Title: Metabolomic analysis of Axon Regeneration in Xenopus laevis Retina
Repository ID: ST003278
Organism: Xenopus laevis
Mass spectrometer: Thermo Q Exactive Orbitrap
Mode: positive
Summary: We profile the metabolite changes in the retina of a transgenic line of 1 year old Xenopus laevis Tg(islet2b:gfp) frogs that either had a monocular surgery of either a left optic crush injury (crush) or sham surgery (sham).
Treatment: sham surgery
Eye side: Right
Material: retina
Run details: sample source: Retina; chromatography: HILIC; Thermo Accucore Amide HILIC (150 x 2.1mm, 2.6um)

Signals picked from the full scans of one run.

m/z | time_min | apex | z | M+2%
522.3177 | 3.10 | 8.0e5 | 1 | 31
239.1482 | 3.10 | 7.9e5 | - | -
554.9041 | 3.10 | 7.9e5 | - | -
326.3770 | 3.10 | 7.8e5 | 1 | -
179.0633 | 3.10 | 7.4e5 | - | -
566.3437 | 3.10 | 7.4e5 | 1 | 43
444.3305 | 3.10 | 7.2e5 | 1 | -
564.8884 | 3.10 | 7.2e5 | - | -
578.9039 | 3.10 | 7.1e5 | 1 | -
308.2421 | 3.10 | 6.8e5 | 1 | -
139.1227 | 3.10 | 6.7e5 | - | -
421.3161 | 3.10 | 6.4e5 | 1 | -
620.4349 | 3.10 | 6.1e5 | 1 | -
478.2915 | 3.10 | 6.1e5 | 1 | 37
610.3698 | 3.10 | 6.1e5 | 1 | 27
173.1069 | 3.10 | 5.9e5 | - | -
483.1641 | 3.10 | 5.8e5 | - | -
430.2424 | 3.10 | 5.4e5 | - | -
540.8883 | 3.10 | 5.4e5 | - | -
400.3045 | 3.10 | 5.0e5 | - | -
520.3312 | 3.10 | 5.0e5 | - | -
263.0882 | 3.10 | 4.9e5 | - | -
206.1017 | 3.10 | 4.9e5 | - | -
429.3716 | 3.10 | 4.8e5 | - | -
233.2006 | 3.10 | 4.8e5 | - | -
353.1443 | 3.10 | 4.8e5 | - | -
664.4610 | 3.10 | 4.7e5 | - | -
654.3958 | 3.10 | 4.7e5 | - | -
452.3204 | 3.10 | 4.6e5 | - | -
336.2362 | 3.10 | 4.6e5 | - | -
277.0768 | 3.10 | 4.3e5 | - | -
560.8939 | 3.10 | 4.1e5 | - | -
134.0792 | 3.10 | 4.0e5 | - | -
434.2654 | 3.10 | 4.0e5 | - | -
349.1823 | 3.10 | 3.9e5 | - | -
537.8773 | 3.10 | 3.8e5 | - | -
360.2369 | 3.10 | 3.7e5 | - | -
564.3574 | 3.10 | 3.6e5 | - | -
193.0967 | 3.10 | 3.5e5 | - | -
698.4220 | 3.10 | 3.5e5 | - | -
299.1204 | 3.10 | 3.4e5 | - | -
550.8728 | 3.10 | 3.4e5 | - | -
167.1539 | 3.10 | 3.1e5 | - | -
301.2153 | 3.10 | 3.0e5 | - | -
319.2945 | 3.10 | 2.9e5 | - | -
635.3649 | 3.10 | 2.9e5 | - | -
708.4870 | 3.10 | 2.9e5 | - | -
271.3181 | 3.10 | 2.9e5 | - | -
158.1535 | 3.10 | 2.9e5 | - | -
341.1486 | 3.10 | 2.8e5 | - | -
328.2318 | 3.10 | 2.7e5 | - | -
220.0898 | 3.10 | 2.5e5 | - | -
742.4479 | 3.10 | 2.5e5 | - | -
438.3777 | 3.10 | 2.5e5 | - | -
270.2784 | 3.10 | 2.5e5 | - | -
320.2937 | 3.10 | 2.5e5 | - | -
523.8613 | 3.10 | 2.3e5 | - | -
394.3517 | 3.10 | 2.2e5 | - | -
482.4038 | 3.10 | 2.2e5 | - | -
597.9095 | 3.10 | 2.1e5 | - | -
594.2960 | 3.10 | 2.0e5 | - | -
322.2942 | 3.10 | 2.0e5 | - | -
283.1742 | 3.10 | 2.0e5 | - | -
338.2597 | 3.10 | 2.0e5 | - | -
424.3621 | 3.10 | 1.9e5 | - | -
127.1228 | 3.10 | 1.9e5 | - | -
220.1174 | 3.10 | 1.9e5 | - | -
334.1582 | 3.10 | 1.8e5 | - | -
207.1123 | 3.10 | 1.8e5 | - | -
786.4740 | 3.10 | 1.8e5 | - | -
101.1075 | 3.10 | 1.8e5 | - | -
593.9042 | 3.10 | 1.8e5 | - | -
656.3922 | 3.10 | 1.7e5 | - | -
195.1487 | 3.10 | 1.7e5 | - | -
380.3359 | 3.10 | 1.6e5 | - | -
252.0189 | 3.10 | 1.6e5 | - | -
410.3465 | 3.10 | 1.6e5 | - | -
280.1899 | 3.10 | 1.6e5 | - | -
130.0860 | 3.10 | 1.5e5 | - | -
326.2527 | 3.10 | 1.5e5 | - | -
460.2529 | 3.10 | 1.5e5 | - | -
583.8937 | 3.10 | 1.5e5 | - | -
440.4085 | 3.10 | 1.4e5 | - | -
436.2624 | 3.10 | 1.4e5 | - | -
752.5132 | 3.10 | 1.4e5 | - | -
164.0398 | 3.10 | 1.4e5 | - | -
231.1267 | 3.10 | 1.4e5 | - | -
411.1609 | 3.10 | 1.4e5 | - | -
576.9082 | 3.10 | 1.4e5 | - | -
330.2264 | 3.10 | 1.4e5 | - | -
325.1174 | 3.10 | 1.4e5 | - | -
217.0771 | 3.10 | 1.3e5 | - | -
157.0968 | 3.10 | 1.3e5 | - | -
372.2581 | 3.10 | 1.3e5 | - | -
416.2267 | 3.10 | 1.3e5 | - | -
562.8927 | 3.10 | 1.3e5 | - | -
571.9305 | 3.10 | 1.3e5 | - | -
244.1900 | 3.10 | 1.3e5 | - | -
581.9147 | 3.10 | 1.2e5 | - | -
245.1100 | 3.10 | 1.2e5 | - | -
